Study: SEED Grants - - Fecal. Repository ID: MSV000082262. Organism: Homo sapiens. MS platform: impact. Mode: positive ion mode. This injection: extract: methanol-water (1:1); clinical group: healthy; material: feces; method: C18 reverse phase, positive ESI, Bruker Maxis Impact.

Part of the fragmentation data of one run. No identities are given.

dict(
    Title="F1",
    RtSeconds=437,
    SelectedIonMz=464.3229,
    MZ=np.array([85.104, 89.062, 133.088, 177.116, 251.084, 333.192, 345.234, 415.188, 415.278, 439.270]),
    intensity=np.array([29.6, 100.0, 91.0, 45.2, 22.5, 21.0, 17.3, 17.5, 19.1, 20.5])
)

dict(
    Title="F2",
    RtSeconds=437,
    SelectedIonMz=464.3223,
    MZ=np.array([85.104, 89.062, 133.089, 177.115, 251.084, 296.200, 333.195, 415.276, 433.201, 439.271]),
    intensity=np.array([38.8, 90.1, 100.0, 47.6, 18.8, 25.3, 24.5, 18.6, 18.1, 18.1])
)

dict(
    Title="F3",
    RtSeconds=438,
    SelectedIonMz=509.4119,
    MZ=np.array([85.104, 89.062, 133.089, 177.115, 251.084, 274.184, 296.199, 333.192, 475.313, 507.339]),
    intensity=np.array([25.3, 88.9, 100.0, 39.6, 14.2, 15.5, 15.6, 20.5, 17.5, 19.5])
)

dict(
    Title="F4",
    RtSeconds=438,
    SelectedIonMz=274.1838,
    MZ=np.array([139.056, 161.068, 163.031, 181.041, 183.082, 189.048, 207.058, 233.073, 251.084, 274.184]),
    intensity=np.array([29.9, 75.4, 64.7, 50.5, 57.9, 32.3, 82.5, 68.8, 100.0, 97.5])
)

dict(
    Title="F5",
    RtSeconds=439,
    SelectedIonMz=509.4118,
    MZ=np.array([85.104, 89.062, 133.088, 177.115, 251.085, 274.186, 475.314, 483.298, 483.796, 507.331]),
    intensity=np.array([27.6, 100.0, 87.5, 48.6, 14.5, 21.4, 14.7, 17.2, 15.8, 16.8])
)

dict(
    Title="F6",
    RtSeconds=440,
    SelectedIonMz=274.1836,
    MZ=np.array([145.020, 161.068, 163.031, 181.042, 183.081, 189.048, 207.058, 233.074, 251.084, 274.184]),
    intensity=np.array([26.7, 57.6, 51.7, 31.8, 54.2, 38.4, 100.0, 49.3, 91.3, 93.8])
)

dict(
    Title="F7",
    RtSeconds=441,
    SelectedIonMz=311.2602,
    MZ=np.array([95.088, 105.038, 149.063, 197.016, 293.201, 311.260]),
    intensity=np.array([6.6, 13.1, 56.2, 4.5, 6.3, 100.0])
)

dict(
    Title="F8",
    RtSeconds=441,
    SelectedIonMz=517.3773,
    MZ=np.array([89.062, 133.088, 144.081, 177.115, 251.083, 274.186, 333.194, 515.362, 517.379]),
    intensity=np.array([1.2, 1.0, 0.5, 0.8, 0.6, 0.5, 0.6, 1.7, 100.0])
)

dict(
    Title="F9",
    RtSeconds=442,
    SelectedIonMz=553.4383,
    MZ=np.array([85.104, 89.062, 133.089, 177.115, 183.215, 296.196, 318.212, 340.226, 504.334, 519.338]),
    intensity=np.array([18.3, 74.0, 100.0, 45.6, 11.5, 13.2, 16.6, 17.9, 11.2, 13.1])
)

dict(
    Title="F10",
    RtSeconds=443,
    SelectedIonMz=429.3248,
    MZ=np.array([89.063, 207.055, 233.073, 251.083, 277.101, 321.129, 406.264, 406.764, 427.309, 429.325]),
    intensity=np.array([0.8, 1.4, 1.3, 1.9, 1.2, 0.9, 2.0, 0.8, 0.8, 100.0])
)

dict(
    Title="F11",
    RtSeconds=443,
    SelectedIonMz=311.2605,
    MZ=np.array([105.037, 131.022, 135.118, 149.063, 191.080, 210.107, 217.094, 275.193, 305.152, 311.259]),
    intensity=np.array([18.3, 4.6, 3.8, 55.7, 5.3, 4.0, 5.3, 4.3, 4.0, 100.0])
)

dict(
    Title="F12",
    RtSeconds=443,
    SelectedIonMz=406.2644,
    MZ=np.array([161.069, 207.057, 233.074, 251.085, 252.171, 277.100, 321.128, 384.252, 384.752, 406.265]),
    intensity=np.array([5.2, 8.4, 8.5, 14.1, 10.1, 11.5, 4.8, 9.8, 7.3, 100.0])
)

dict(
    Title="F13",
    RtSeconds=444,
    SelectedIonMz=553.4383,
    MZ=np.array([85.104, 89.062, 133.088, 177.115, 183.214, 296.197, 318.210, 340.223, 340.726, 527.324]),
    intensity=np.array([18.8, 80.9, 100.0, 39.6, 13.1, 20.1, 23.3, 91.7, 46.0, 9.7])
)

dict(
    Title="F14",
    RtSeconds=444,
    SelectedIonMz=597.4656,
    MZ=np.array([85.104, 89.062, 133.089, 177.115, 318.209, 340.225, 384.252, 384.752, 531.395, 548.363]),
    intensity=np.array([14.9, 64.3, 100.0, 36.1, 17.0, 14.1, 73.6, 28.2, 13.0, 12.6])
)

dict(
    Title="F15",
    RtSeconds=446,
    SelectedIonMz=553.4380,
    MZ=np.array([85.104, 89.062, 133.088, 177.115, 183.214, 296.198, 318.210, 340.225, 340.725, 341.225]),
    intensity=np.array([18.6, 85.1, 100.0, 48.6, 12.2, 19.1, 30.9, 94.8, 32.8, 11.5])
)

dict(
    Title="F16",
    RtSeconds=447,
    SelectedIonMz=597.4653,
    MZ=np.array([85.104, 89.062, 133.088, 177.115, 318.212, 362.238, 384.252, 384.753, 531.388, 548.364]),
    intensity=np.array([13.3, 66.2, 100.0, 31.4, 13.5, 12.2, 66.5, 19.8, 10.9, 11.3])
)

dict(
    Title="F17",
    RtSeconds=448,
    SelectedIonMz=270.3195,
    MZ=np.array([174.950, 192.960, 210.971, 226.967, 228.982, 239.040, 244.975, 257.050, 267.036, 270.320]),
    intensity=np.array([21.6, 45.1, 73.3, 23.4, 100.0, 12.5, 13.5, 18.0, 18.5, 44.6])
)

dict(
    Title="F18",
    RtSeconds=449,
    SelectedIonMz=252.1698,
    MZ=np.array([119.003, 139.055, 145.020, 161.068, 163.030, 181.040, 207.057, 210.971, 228.981, 233.073]),
    intensity=np.array([25.4, 61.3, 35.3, 75.0, 88.6, 55.6, 100.0, 28.3, 36.7, 42.9])
)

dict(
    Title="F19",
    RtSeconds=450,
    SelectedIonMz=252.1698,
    MZ=np.array([139.055, 145.020, 148.060, 161.066, 163.030, 181.041, 189.046, 207.057, 233.072, 252.171]),
    intensity=np.array([37.9, 32.8, 29.8, 55.2, 72.5, 63.5, 42.6, 100.0, 47.0, 27.4])
)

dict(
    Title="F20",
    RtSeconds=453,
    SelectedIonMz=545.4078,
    MZ=np.array([487.363, 503.333, 543.394, 545.408]),
    intensity=np.array([1.1, 1.0, 2.0, 100.0])
)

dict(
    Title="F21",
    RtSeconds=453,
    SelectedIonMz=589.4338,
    MZ=np.array([409.351, 531.396, 547.357, 559.335, 587.418, 589.434]),
    intensity=np.array([0.5, 0.6, 1.1, 0.6, 2.5, 100.0])
)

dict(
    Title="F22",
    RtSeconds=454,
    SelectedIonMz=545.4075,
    MZ=np.array([487.365, 503.331, 543.394, 545.408]),
    intensity=np.array([0.9, 1.1, 2.6, 100.0])
)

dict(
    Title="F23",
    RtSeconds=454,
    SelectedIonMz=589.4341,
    MZ=np.array([409.352, 547.358, 587.421, 589.435]),
    intensity=np.array([0.6, 1.2, 2.1, 100.0])
)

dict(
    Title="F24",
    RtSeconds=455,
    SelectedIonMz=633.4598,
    MZ=np.array([591.382, 631.446, 633.461]),
    intensity=np.array([1.5, 2.7, 100.0])
)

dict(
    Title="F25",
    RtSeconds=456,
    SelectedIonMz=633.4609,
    MZ=np.array([591.384, 631.445, 633.462]),
    intensity=np.array([1.3, 2.7, 100.0])
)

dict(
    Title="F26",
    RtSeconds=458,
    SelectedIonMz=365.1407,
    MZ=np.array([163.030, 181.040, 207.055, 233.073, 251.084, 277.105, 362.236, 362.742, 363.243, 365.139]),
    intensity=np.array([17.4, 14.0, 26.1, 25.3, 19.9, 15.0, 34.9, 38.2, 10.6, 100.0])
)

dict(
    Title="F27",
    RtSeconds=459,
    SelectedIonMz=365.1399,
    MZ=np.array([85.102, 207.059, 225.064, 243.103, 251.083, 277.099, 362.238, 362.740, 363.239, 365.141]),
    intensity=np.array([8.6, 11.6, 10.8, 8.6, 17.1, 33.0, 17.5, 22.7, 14.4, 100.0])
)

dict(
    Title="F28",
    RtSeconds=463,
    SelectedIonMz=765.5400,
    MZ=np.array([337.107, 762.507, 763.522, 765.540]),
    intensity=np.array([0.7, 0.6, 0.9, 100.0])
)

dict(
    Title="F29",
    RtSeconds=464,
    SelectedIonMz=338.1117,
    MZ=np.array([81.071, 98.978, 109.101, 116.989, 134.998, 147.119, 158.998, 159.119, 177.009, 338.110]),
    intensity=np.array([17.8, 100.0, 22.7, 53.6, 39.8, 37.5, 97.5, 21.9, 72.9, 84.6])
)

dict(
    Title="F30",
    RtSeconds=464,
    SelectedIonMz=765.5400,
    MZ=np.array([762.515, 763.521, 765.540]),
    intensity=np.array([1.4, 1.0, 100.0])
)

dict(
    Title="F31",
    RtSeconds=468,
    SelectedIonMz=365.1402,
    MZ=np.array([105.037, 134.998, 243.105, 324.337, 365.141]),
    intensity=np.array([5.1, 5.3, 5.8, 5.5, 100.0])
)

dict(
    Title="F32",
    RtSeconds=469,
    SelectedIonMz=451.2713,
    MZ=np.array([163.115, 205.161, 215.144, 229.160, 233.158, 395.205, 435.329, 448.317, 449.300, 451.271]),
    intensity=np.array([4.0, 14.4, 3.8, 8.8, 12.5, 12.1, 10.1, 5.6, 5.3, 100.0])
)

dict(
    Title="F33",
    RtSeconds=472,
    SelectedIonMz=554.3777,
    MZ=np.array([117.094, 133.085, 327.212, 447.298, 551.371, 551.869, 552.367, 552.857, 554.378]),
    intensity=np.array([0.6, 1.0, 0.6, 0.5, 2.1, 1.5, 1.0, 0.6, 100.0])
)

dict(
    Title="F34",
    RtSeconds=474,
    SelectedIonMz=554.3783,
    MZ=np.array([133.087, 157.107, 551.383, 551.872, 552.372, 554.378]),
    intensity=np.array([0.9, 0.5, 3.9, 1.2, 1.4, 100.0])
)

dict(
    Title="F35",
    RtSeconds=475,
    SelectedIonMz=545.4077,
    MZ=np.array([337.108, 447.293, 542.384, 543.332, 543.387, 545.407]),
    intensity=np.array([0.9, 0.5, 0.6, 0.5, 1.4, 100.0])
)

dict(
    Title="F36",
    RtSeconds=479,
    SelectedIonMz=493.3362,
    MZ=np.array([339.226, 383.132, 411.361, 439.199, 449.307, 450.312, 451.317, 477.339, 491.340, 493.334]),
    intensity=np.array([6.2, 9.1, 5.3, 19.0, 35.0, 14.5, 3.7, 3.9, 28.1, 100.0])
)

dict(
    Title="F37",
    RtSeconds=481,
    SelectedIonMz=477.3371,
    MZ=np.array([251.051, 252.052, 307.114, 308.118, 363.174, 364.178, 474.366, 475.322, 475.381, 477.339]),
    intensity=np.array([19.8, 4.1, 22.6, 3.1, 21.5, 8.0, 3.3, 16.5, 3.5, 100.0])
)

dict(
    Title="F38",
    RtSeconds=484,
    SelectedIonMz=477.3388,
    MZ=np.array([89.061, 251.048, 252.054, 307.111, 363.177, 364.180, 474.335, 475.310, 475.344, 477.339]),
    intensity=np.array([1.7, 8.3, 2.0, 12.5, 9.4, 2.2, 2.4, 5.9, 5.3, 100.0])
)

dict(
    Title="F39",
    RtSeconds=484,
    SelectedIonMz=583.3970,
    MZ=np.array([89.062, 133.088, 177.114, 371.235, 559.334, 567.447, 580.388, 581.353, 581.400, 583.399]),
    intensity=np.array([2.4, 5.2, 1.7, 0.9, 0.9, 1.0, 1.8, 1.0, 1.5, 100.0])
)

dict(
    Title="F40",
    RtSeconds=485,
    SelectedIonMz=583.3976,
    MZ=np.array([133.088, 175.134, 177.115, 580.381, 580.888, 581.376, 583.398]),
    intensity=np.array([0.8, 0.7, 0.6, 1.0, 0.7, 0.7, 100.0])
)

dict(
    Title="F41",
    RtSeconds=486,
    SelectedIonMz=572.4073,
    MZ=np.array([117.092, 175.135, 261.113, 313.200, 337.108, 447.293, 505.339, 569.400, 570.407, 572.414]),
    intensity=np.array([26.3, 27.1, 65.3, 23.6, 76.7, 29.8, 26.8, 100.0, 61.5, 23.6])
)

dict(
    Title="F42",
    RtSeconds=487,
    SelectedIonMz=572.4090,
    MZ=np.array([117.092, 261.112, 331.214, 337.106, 389.253, 447.295, 505.340, 569.393, 569.870, 570.412]),
    intensity=np.array([63.9, 30.3, 28.1, 65.8, 49.5, 47.8, 39.9, 100.0, 38.6, 49.2])
)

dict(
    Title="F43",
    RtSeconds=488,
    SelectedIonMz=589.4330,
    MZ=np.array([317.177, 334.244, 337.111, 586.370, 586.414, 586.439, 587.341, 587.414, 587.895, 589.433]),
    intensity=np.array([6.9, 6.1, 4.1, 4.0, 4.4, 5.3, 5.4, 20.5, 5.3, 100.0])
)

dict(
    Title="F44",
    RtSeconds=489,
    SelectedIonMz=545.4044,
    MZ=np.array([337.108, 338.108, 475.282, 479.352, 542.373, 542.416, 543.390, 545.406]),
    intensity=np.array([12.9, 4.8, 3.1, 2.9, 3.5, 5.9, 10.4, 100.0])
)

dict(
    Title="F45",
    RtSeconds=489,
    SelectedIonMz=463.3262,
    MZ=np.array([460.364, 461.329, 463.322]),
    intensity=np.array([4.0, 82.1, 100.0])
)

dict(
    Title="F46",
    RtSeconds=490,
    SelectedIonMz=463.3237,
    MZ=np.array([442.834, 443.330, 460.322, 461.326, 463.322]),
    intensity=np.array([2.7, 3.2, 2.6, 62.4, 100.0])
)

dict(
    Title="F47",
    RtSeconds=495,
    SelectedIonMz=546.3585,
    MZ=np.array([101.062, 233.082, 279.123, 337.109, 543.303, 543.353, 543.390, 544.348, 544.391, 546.360]),
    intensity=np.array([3.3, 4.8, 4.4, 18.5, 3.3, 7.7, 14.8, 5.5, 9.1, 100.0])
)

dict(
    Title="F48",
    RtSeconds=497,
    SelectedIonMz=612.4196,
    MZ=np.array([269.139, 315.102, 317.176, 609.358, 609.415, 609.850, 609.914, 610.352, 610.416, 612.420]),
    intensity=np.array([1.1, 1.1, 1.4, 1.8, 6.2, 1.6, 3.2, 1.1, 1.4, 100.0])
)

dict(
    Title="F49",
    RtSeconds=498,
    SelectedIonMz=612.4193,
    MZ=np.array([269.140, 315.099, 317.172, 609.360, 609.417, 609.847, 609.919, 610.354, 610.420, 612.419]),
    intensity=np.array([1.3, 1.0, 1.2, 1.7, 3.2, 0.8, 1.6, 1.1, 1.5, 100.0])
)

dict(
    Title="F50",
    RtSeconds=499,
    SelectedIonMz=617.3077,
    MZ=np.array([269.139, 315.100, 477.991, 540.011, 558.019, 613.423, 613.925, 614.429, 615.437, 617.311]),
    intensity=np.array([27.8, 26.9, 25.7, 77.8, 22.8, 16.4, 47.0, 36.6, 26.9, 100.0])
)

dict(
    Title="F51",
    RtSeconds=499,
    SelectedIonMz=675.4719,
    MZ=np.array([337.107, 338.112, 349.186, 365.138, 366.141, 672.442, 672.937, 673.480, 673.940, 675.470]),
    intensity=np.array([22.7, 3.4, 2.4, 48.4, 7.9, 15.7, 13.9, 19.0, 2.3, 100.0])
)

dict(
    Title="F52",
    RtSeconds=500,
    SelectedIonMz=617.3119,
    MZ=np.array([259.036, 269.138, 315.099, 389.174, 477.991, 540.010, 613.923, 614.431, 615.443, 617.312]),
    intensity=np.array([13.9, 25.4, 24.9, 12.5, 14.6, 37.3, 39.3, 24.8, 14.8, 100.0])
)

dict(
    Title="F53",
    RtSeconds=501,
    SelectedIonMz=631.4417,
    MZ=np.array([305.158, 505.293, 627.914, 628.350, 628.409, 628.923, 629.411, 629.461, 629.908, 631.443]),
    intensity=np.array([1.3, 1.2, 1.4, 1.8, 12.0, 7.1, 6.4, 18.8, 1.1, 100.0])
)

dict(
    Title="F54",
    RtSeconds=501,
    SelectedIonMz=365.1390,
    MZ=np.array([90.978, 105.034, 158.963, 243.103, 300.889, 365.139]),
    intensity=np.array([9.9, 4.0, 4.6, 11.7, 6.0, 100.0])
)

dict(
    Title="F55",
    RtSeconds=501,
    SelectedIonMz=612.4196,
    MZ=np.array([117.093, 283.265, 315.101, 389.178, 609.341, 609.410, 609.846, 609.912, 610.405, 612.419]),
    intensity=np.array([0.7, 1.1, 0.6, 0.6, 1.8, 2.1, 0.9, 0.8, 0.5, 100.0])
)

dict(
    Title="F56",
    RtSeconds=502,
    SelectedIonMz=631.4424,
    MZ=np.array([305.159, 333.164, 335.219, 589.351, 628.417, 628.914, 629.344, 629.459, 629.918, 631.443]),
    intensity=np.array([0.8, 0.8, 1.0, 1.1, 13.0, 9.1, 0.9, 9.7, 2.5, 100.0])
)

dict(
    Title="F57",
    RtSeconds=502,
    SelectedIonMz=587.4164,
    MZ=np.array([115.078, 397.226, 411.364, 535.299, 558.019, 584.362, 584.426, 585.379, 585.437, 587.416]),
    intensity=np.array([1.4, 1.6, 3.4, 1.5, 1.7, 1.4, 1.8, 2.8, 10.7, 100.0])
)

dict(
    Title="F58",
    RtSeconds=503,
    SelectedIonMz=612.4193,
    MZ=np.array([117.091, 269.135, 315.100, 609.338, 609.420, 609.852, 609.913, 610.407, 612.419]),
    intensity=np.array([0.7, 0.6, 0.6, 1.0, 1.7, 1.0, 0.9, 0.9, 100.0])
)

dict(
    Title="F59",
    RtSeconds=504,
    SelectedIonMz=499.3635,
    MZ=np.array([158.968, 226.953, 261.112, 322.868, 483.349, 484.363, 496.333, 497.291, 497.385, 499.365]),
    intensity=np.array([3.6, 2.5, 1.7, 1.8, 2.2, 1.8, 2.3, 3.5, 11.0, 100.0])
)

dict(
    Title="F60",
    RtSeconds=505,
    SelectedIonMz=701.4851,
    MZ=np.array([184.075, 185.078, 701.486]),
    intensity=np.array([26.3, 1.1, 100.0])
)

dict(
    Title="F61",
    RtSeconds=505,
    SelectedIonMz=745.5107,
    MZ=np.array([309.278, 310.282, 741.926, 741.990, 742.503, 743.506, 745.512]),
    intensity=np.array([0.6, 0.8, 0.5, 0.6, 0.6, 1.5, 100.0])
)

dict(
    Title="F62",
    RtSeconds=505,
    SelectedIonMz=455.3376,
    MZ=np.array([149.135, 407.335, 437.342, 438.345, 452.330, 453.294, 453.351, 455.338]),
    intensity=np.array([3.1, 3.4, 8.1, 2.9, 9.7, 4.7, 8.1, 100.0])
)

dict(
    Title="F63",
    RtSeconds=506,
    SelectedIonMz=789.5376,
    MZ=np.array([309.284, 310.282, 337.105, 475.325, 725.563, 786.525, 787.539, 787.937, 789.538]),
    intensity=np.array([1.3, 1.2, 0.9, 1.2, 0.6, 0.8, 1.4, 0.6, 100.0])
)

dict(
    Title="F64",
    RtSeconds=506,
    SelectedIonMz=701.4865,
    MZ=np.array([184.075, 185.079, 701.486]),
    intensity=np.array([57.5, 2.9, 100.0])
)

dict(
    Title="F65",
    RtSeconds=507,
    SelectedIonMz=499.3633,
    MZ=np.array([158.966, 226.955, 300.889, 322.868, 496.339, 497.280, 497.384, 499.363]),
    intensity=np.array([2.8, 2.1, 2.2, 2.1, 2.6, 3.6, 11.2, 100.0])
)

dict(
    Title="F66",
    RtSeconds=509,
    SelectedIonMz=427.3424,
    MZ=np.array([90.978, 158.965, 161.133, 360.856, 424.491, 425.493, 427.342]),
    intensity=np.array([3.3, 4.9, 2.6, 2.4, 15.5, 2.5, 100.0])
)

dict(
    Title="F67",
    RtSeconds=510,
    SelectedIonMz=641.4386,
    MZ=np.array([305.161, 325.202, 326.205, 337.110, 338.109, 611.411, 638.430, 639.339, 639.435, 641.438]),
    intensity=np.array([2.7, 4.9, 1.0, 3.7, 1.0, 1.0, 2.2, 0.9, 2.2, 100.0])
)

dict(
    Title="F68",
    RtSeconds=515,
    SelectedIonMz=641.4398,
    MZ=np.array([117.093, 305.157, 325.203, 337.107, 389.255, 447.298, 639.440, 641.440]),
    intensity=np.array([0.8, 0.8, 0.7, 0.8, 0.5, 0.5, 0.5, 100.0])
)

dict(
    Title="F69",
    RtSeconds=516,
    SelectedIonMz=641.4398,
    MZ=np.array([117.091, 305.163, 325.202, 337.106, 389.255, 447.297, 638.418, 639.441, 641.439]),
    intensity=np.array([0.8, 0.6, 1.1, 0.9, 0.5, 0.5, 0.6, 0.7, 100.0])
)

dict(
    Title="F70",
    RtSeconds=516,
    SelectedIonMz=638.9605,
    MZ=np.array([117.091, 305.158, 325.201, 337.106, 389.251, 505.339, 571.393, 635.409, 637.405, 637.443]),
    intensity=np.array([36.7, 60.1, 69.3, 75.9, 33.2, 35.8, 32.3, 51.8, 75.5, 100.0])
)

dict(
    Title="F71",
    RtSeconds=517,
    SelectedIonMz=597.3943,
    MZ=np.array([261.131, 574.392, 574.900, 594.344, 594.396, 594.897, 595.372, 597.396]),
    intensity=np.array([17.8, 7.3, 3.6, 5.6, 6.4, 5.0, 9.3, 100.0])
)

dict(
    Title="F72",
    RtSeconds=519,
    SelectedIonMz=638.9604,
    MZ=np.array([115.075, 117.092, 305.159, 325.203, 337.107, 635.443, 635.479, 635.931, 636.417, 637.443]),
    intensity=np.array([30.8, 40.6, 88.3, 100.0, 82.8, 45.1, 47.8, 30.0, 79.8, 92.3])
)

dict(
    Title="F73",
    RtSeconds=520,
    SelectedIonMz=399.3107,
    MZ=np.array([109.103, 397.290, 397.333, 399.312]),
    intensity=np.array([16.7, 4.4, 11.4, 100.0])
)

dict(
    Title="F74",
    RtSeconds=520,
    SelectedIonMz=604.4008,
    MZ=np.array([101.057, 333.209, 337.102, 365.139, 428.230, 441.323, 601.432, 602.417, 602.878, 604.401]),
    intensity=np.array([2.9, 2.8, 2.5, 7.1, 3.8, 2.3, 18.1, 7.9, 3.0, 100.0])
)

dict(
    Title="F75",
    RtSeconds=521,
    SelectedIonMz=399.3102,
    MZ=np.array([81.074, 109.103, 397.296, 397.331, 399.311]),
    intensity=np.array([4.9, 23.8, 5.3, 7.8, 100.0])
)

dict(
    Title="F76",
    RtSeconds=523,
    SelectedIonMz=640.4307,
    MZ=np.array([325.200, 337.112, 604.403, 604.910, 637.417, 637.521, 638.376, 638.442, 638.922, 640.431]),
    intensity=np.array([8.7, 6.5, 2.1, 2.1, 5.3, 4.2, 2.1, 2.6, 3.8, 100.0])
)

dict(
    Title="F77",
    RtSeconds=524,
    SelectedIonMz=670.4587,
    MZ=np.array([117.093, 447.296, 667.396, 667.446, 667.516, 667.899, 668.446, 668.522, 668.932, 670.460]),
    intensity=np.array([1.0, 0.8, 1.3, 1.4, 2.3, 1.1, 0.8, 1.0, 0.9, 100.0])
)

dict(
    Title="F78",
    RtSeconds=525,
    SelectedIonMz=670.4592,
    MZ=np.array([447.295, 505.337, 563.376, 667.406, 667.511, 667.891, 668.518, 670.461]),
    intensity=np.array([0.6, 0.6, 0.6, 1.2, 1.1, 0.7, 0.5, 100.0])
)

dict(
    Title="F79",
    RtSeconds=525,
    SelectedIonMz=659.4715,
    MZ=np.array([117.093, 175.136, 305.161, 313.202, 389.256, 447.295, 505.338, 656.442, 656.940, 657.495]),
    intensity=np.array([40.8, 34.6, 21.2, 23.7, 32.1, 37.9, 29.3, 39.8, 21.5, 100.0])
)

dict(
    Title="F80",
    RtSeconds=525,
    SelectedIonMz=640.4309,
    MZ=np.array([305.164, 325.203, 337.110, 460.813, 637.438, 637.498, 637.908, 638.435, 638.924, 640.429]),
    intensity=np.array([3.6, 19.8, 14.3, 5.2, 11.4, 7.9, 4.2, 7.5, 6.1, 100.0])
)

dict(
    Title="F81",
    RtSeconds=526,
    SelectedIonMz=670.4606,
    MZ=np.array([175.134, 447.297, 667.445, 667.521, 668.457, 670.461]),
    intensity=np.array([0.7, 0.7, 0.6, 0.6, 0.7, 100.0])
)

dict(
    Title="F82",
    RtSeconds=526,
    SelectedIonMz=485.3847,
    MZ=np.array([483.349, 485.385]),
    intensity=np.array([2.6, 100.0])
)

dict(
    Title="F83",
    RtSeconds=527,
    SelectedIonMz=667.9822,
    MZ=np.array([117.093, 175.136, 389.250, 505.336, 563.381, 564.375, 621.421, 664.456, 665.463, 666.436]),
    intensity=np.array([47.0, 77.3, 62.3, 50.8, 54.6, 47.0, 48.1, 58.7, 100.0, 53.6])
)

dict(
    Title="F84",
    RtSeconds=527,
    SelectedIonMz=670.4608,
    MZ=np.array([117.093, 389.254, 407.208, 670.461]),
    intensity=np.array([0.6, 0.5, 0.7, 100.0])
)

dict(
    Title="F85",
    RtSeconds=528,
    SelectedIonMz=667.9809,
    MZ=np.array([117.092, 175.134, 233.177, 331.207, 389.260, 447.303, 505.341, 563.381, 665.458, 665.499]),
    intensity=np.array([86.6, 83.4, 52.0, 54.9, 81.0, 75.7, 51.2, 53.8, 67.6, 100.0])
)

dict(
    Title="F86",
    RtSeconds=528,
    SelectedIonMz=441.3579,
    MZ=np.array([425.343, 438.506, 439.319, 439.358, 439.509, 441.359]),
    intensity=np.array([5.5, 100.0, 5.0, 4.9, 45.7, 94.0])
)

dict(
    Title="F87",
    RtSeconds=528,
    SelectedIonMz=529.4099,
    MZ=np.array([527.394, 529.411]),
    intensity=np.array([4.9, 100.0])
)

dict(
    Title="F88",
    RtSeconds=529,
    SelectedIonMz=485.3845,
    MZ=np.array([445.305, 483.355, 485.384]),
    intensity=np.array([1.2, 2.1, 100.0])
)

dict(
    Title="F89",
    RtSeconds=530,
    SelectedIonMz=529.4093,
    MZ=np.array([527.351, 527.391, 529.412]),
    intensity=np.array([6.7, 7.6, 100.0])
)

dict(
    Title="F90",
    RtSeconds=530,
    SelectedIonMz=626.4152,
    MZ=np.array([476.999, 478.995, 541.011, 623.036, 623.365, 623.433, 624.039, 624.415, 626.413]),
    intensity=np.array([4.6, 4.9, 8.2, 100.0, 5.9, 5.0, 23.8, 4.2, 31.6])
)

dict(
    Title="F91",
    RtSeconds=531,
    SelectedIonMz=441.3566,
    MZ=np.array([438.346, 438.426, 438.507, 439.357, 439.470, 439.510, 441.360]),
    intensity=np.array([29.1, 3.9, 96.3, 9.9, 5.5, 47.7, 100.0])
)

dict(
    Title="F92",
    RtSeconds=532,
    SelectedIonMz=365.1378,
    MZ=np.array([90.978, 105.035, 158.963, 226.953, 243.102, 300.886, 365.137]),
    intensity=np.array([19.6, 3.8, 11.7, 5.2, 10.2, 6.4, 100.0])
)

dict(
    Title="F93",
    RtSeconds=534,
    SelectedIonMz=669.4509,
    MZ=np.array([365.140, 666.428, 666.754, 667.079, 667.397, 667.455, 667.509, 667.886, 667.948, 669.452]),
    intensity=np.array([1.5, 1.6, 2.2, 3.0, 2.7, 3.3, 1.6, 1.9, 1.8, 100.0])
)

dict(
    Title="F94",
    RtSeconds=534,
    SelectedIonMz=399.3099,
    MZ=np.array([159.120, 399.311]),
    intensity=np.array([4.5, 100.0])
)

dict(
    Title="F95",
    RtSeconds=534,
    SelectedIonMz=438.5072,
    MZ=np.array([135.119, 149.098, 173.133, 175.145, 191.182, 233.192, 235.170, 287.239, 423.369, 438.506]),
    intensity=np.array([7.5, 6.7, 4.1, 3.2, 4.3, 4.2, 5.4, 7.6, 3.7, 100.0])
)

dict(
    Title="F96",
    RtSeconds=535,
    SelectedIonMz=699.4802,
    MZ=np.array([184.075, 226.954, 459.326, 460.331, 678.585, 679.590, 696.595, 697.467, 697.966, 699.482]),
    intensity=np.array([46.8, 2.5, 6.7, 2.8, 8.0, 6.1, 3.6, 4.4, 5.0, 100.0])
)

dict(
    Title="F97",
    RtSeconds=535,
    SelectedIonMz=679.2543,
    MZ=np.array([337.107, 338.111, 365.138, 366.144, 675.953, 677.446]),
    intensity=np.array([54.7, 10.6, 100.0, 29.0, 4.2, 9.3])
)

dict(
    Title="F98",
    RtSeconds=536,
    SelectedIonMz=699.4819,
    MZ=np.array([184.075, 226.954, 459.327, 678.585, 679.587, 696.452, 696.594, 697.468, 697.967, 699.481]),
    intensity=np.array([28.2, 1.4, 1.6, 3.7, 1.8, 1.9, 1.4, 3.9, 2.8, 100.0])
)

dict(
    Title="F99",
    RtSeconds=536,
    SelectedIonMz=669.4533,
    MZ=np.array([143.108, 365.131, 619.422, 633.432, 652.577, 666.501, 666.754, 667.086, 667.441, 669.453]),
    intensity=np.array([2.0, 1.2, 1.2, 1.2, 2.8, 3.9, 5.5, 5.8, 6.0, 100.0])
)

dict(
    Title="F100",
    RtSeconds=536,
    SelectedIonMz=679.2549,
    MZ=np.array([337.107, 338.110, 365.138, 366.141, 675.955, 676.456, 677.452]),
    intensity=np.array([49.2, 10.6, 100.0, 22.6, 5.6, 7.1, 7.8])
)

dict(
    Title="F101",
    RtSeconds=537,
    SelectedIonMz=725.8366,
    MZ=np.array([146.984, 184.076, 542.495, 543.495, 666.485, 667.490, 668.498, 723.473, 723.521, 725.836]),
    intensity=np.array([10.6, 7.4, 22.7, 13.2, 27.8, 15.3, 8.1, 7.6, 7.7, 100.0])
)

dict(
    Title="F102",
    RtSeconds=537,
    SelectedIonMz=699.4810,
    MZ=np.array([117.092, 184.075, 389.253, 678.584, 679.591, 696.458, 696.602, 697.460, 697.976, 699.481]),
    intensity=np.array([0.9, 10.3, 0.6, 1.7, 1.1, 0.7, 0.8, 1.3, 0.8, 100.0])
)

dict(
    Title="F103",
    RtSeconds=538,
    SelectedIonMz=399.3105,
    MZ=np.array([135.117, 175.113, 383.332, 399.310]),
    intensity=np.array([3.8, 3.2, 3.7, 100.0])
)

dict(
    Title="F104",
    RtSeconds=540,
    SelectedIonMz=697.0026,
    MZ=np.array([117.093, 175.135, 447.295, 505.337, 563.387, 621.420, 678.588, 679.590, 693.458, 695.457]),
    intensity=np.array([69.1, 56.2, 53.6, 55.5, 55.5, 47.4, 100.0, 91.2, 90.7, 56.5])
)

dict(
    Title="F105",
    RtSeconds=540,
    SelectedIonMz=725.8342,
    MZ=np.array([146.983, 542.494, 544.510, 666.488, 667.494, 668.503, 669.505, 722.481, 723.482, 725.835]),
    intensity=np.array([8.8, 18.3, 6.7, 19.7, 7.6, 6.6, 7.4, 5.2, 6.1, 100.0])
)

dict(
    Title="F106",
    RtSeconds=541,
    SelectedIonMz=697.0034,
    MZ=np.array([117.092, 175.133, 389.254, 447.295, 505.338, 563.375, 621.417, 678.589, 679.594, 695.479]),
    intensity=np.array([67.0, 51.9, 49.0, 53.7, 58.2, 47.3, 43.8, 100.0, 36.9, 51.3])
)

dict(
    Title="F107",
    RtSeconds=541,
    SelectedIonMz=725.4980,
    MZ=np.array([146.983, 542.493, 543.498, 544.510, 666.483, 667.493, 668.501, 723.391, 723.493, 725.503]),
    intensity=np.array([8.8, 15.7, 8.8, 6.4, 17.8, 5.3, 13.3, 6.4, 10.1, 100.0])
)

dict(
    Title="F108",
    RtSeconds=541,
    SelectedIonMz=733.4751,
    MZ=np.array([698.476, 699.483, 699.983, 700.432, 700.485, 700.989, 730.465, 730.515, 731.523]),
    intensity=np.array([6.4, 100.0, 67.5, 5.2, 44.1, 12.7, 5.3, 6.6, 17.2])
)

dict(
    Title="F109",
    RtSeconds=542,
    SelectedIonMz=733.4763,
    MZ=np.array([184.076, 698.474, 698.981, 699.480, 699.983, 700.483, 700.982, 702.447, 730.527, 731.526]),
    intensity=np.array([6.1, 9.3, 8.2, 100.0, 78.0, 40.6, 10.0, 5.2, 8.6, 22.1])
)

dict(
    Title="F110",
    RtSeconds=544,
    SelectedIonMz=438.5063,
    MZ=np.array([107.087, 109.104, 135.119, 189.160, 242.284, 300.888, 301.249, 438.505]),
    intensity=np.array([1.9, 1.6, 1.6, 2.0, 1.6, 1.4, 2.0, 100.0])
)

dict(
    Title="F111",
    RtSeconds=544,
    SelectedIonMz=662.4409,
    MZ=np.array([101.061, 365.141, 658.932, 659.435, 659.507, 659.946, 660.386, 660.450, 660.509, 662.445]),
    intensity=np.array([9.1, 11.1, 14.7, 20.3, 26.9, 6.5, 4.1, 4.5, 12.1, 100.0])
)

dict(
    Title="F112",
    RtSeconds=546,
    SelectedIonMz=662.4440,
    MZ=np.array([101.060, 365.145, 599.435, 658.932, 659.437, 659.503, 659.929, 660.447, 660.500, 662.444]),
    intensity=np.array([5.9, 6.0, 12.5, 20.9, 21.8, 20.1, 6.5, 10.5, 6.9, 100.0])
)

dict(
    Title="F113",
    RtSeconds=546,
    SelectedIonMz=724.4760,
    MZ=np.array([146.984, 542.491, 544.513, 666.492, 667.488, 668.499, 721.473, 722.484, 722.973, 724.470]),
    intensity=np.array([8.7, 11.0, 13.5, 8.9, 5.7, 11.6, 11.5, 10.9, 5.7, 100.0])
)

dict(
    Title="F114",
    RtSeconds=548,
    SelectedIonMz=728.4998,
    MZ=np.array([544.510, 668.501, 724.972, 725.500, 725.836, 725.977, 726.171, 726.504, 726.840, 728.502]),
    intensity=np.array([2.7, 4.6, 10.0, 53.0, 59.8, 3.3, 38.6, 23.0, 8.3, 100.0])
)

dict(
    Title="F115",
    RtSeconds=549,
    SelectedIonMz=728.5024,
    MZ=np.array([544.509, 668.500, 724.973, 725.500, 725.838, 725.976, 726.170, 726.507, 726.837, 728.503]),
    intensity=np.array([1.6, 2.1, 6.8, 31.7, 37.4, 2.2, 25.7, 12.6, 4.6, 100.0])
)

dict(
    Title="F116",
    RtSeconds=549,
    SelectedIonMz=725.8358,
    MZ=np.array([447.296, 505.338, 542.495, 544.512, 563.375, 666.485, 668.502, 722.492, 723.395, 725.837]),
    intensity=np.array([3.3, 3.2, 4.0, 4.8, 3.0, 3.1, 7.6, 3.6, 3.1, 100.0])
)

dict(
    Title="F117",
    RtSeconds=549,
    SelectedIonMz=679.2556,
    MZ=np.array([337.107, 338.108, 365.138, 366.141, 677.456]),
    intensity=np.array([52.4, 9.5, 100.0, 23.0, 7.7])
)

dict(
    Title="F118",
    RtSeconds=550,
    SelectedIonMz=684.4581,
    MZ=np.array([338.110, 366.136, 367.145, 661.456, 661.958, 680.946, 681.454, 681.953, 682.450, 684.458]),
    intensity=np.array([3.1, 5.4, 4.4, 3.5, 4.0, 25.0, 13.6, 6.7, 4.6, 100.0])
)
